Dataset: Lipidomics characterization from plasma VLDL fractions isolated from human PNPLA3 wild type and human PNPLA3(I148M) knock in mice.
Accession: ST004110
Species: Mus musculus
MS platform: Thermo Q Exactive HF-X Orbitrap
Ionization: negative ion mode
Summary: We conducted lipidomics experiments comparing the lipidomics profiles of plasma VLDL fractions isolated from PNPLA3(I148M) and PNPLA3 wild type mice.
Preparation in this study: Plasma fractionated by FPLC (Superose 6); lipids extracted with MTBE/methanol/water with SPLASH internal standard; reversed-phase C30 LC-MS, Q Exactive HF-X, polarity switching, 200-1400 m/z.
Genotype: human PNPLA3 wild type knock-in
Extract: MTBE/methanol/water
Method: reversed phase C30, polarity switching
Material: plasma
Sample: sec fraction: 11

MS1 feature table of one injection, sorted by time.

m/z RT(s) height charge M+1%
494.8529 207 5.2e4 - -
572.8220 207 5.0e4 - -
248.9447 209 1.9e5 - -
249.9637 209 5.7e4 - -
587.9063 209 5.2e4 - -
225.9084 210 1.4e5 - -
484.3327 210 7.8e4 - -
490.8591 211 5.2e4 - -
225.0100 211 1.1e5 - -
236.9295 211 8.7e4 - -
250.9807 211 7.3e4 - -
481.9238 211 5.9e4 - -
248.9493 212 1.5e5 - -
426.8864 213 8.1e4 - -
610.8430 213 7.0e4 - -
272.8990 213 6.7e4 - -
560.8515 213 5.1e4 - -
522.9105 214 7.0e4 - -
348.8580 214 6.6e4 - -
480.9605 214 6.3e4 - -
226.9656 215 7.9e4 - -
602.8540 215 7.0e4 - -
561.8784 215 6.4e4 - -
728.4372 216 8.0e4 - -
249.9639 216 6.4e4 - -
362.8759 216 6.1e4 - -
236.9294 216 5.2e4 - -
350.2708 217 2.1e5 - -
294.1795 217 5.5e4 - -
221.8005 218 1.4e5 - -
262.9896 218 5.2e4 - -
284.9430 219 5.4e4 - -
229.0081 220 5.9e4 - -
356.8885 221 6.4e4 - -
506.8723 222 5.9e4 - -
357.0907 223 5.1e4 - -
460.8923 224 6.5e4 - -
301.5233 224 5.7e4 - -
226.8009 225 7.4e4 - -
242.1766 225 5.7e4 - -
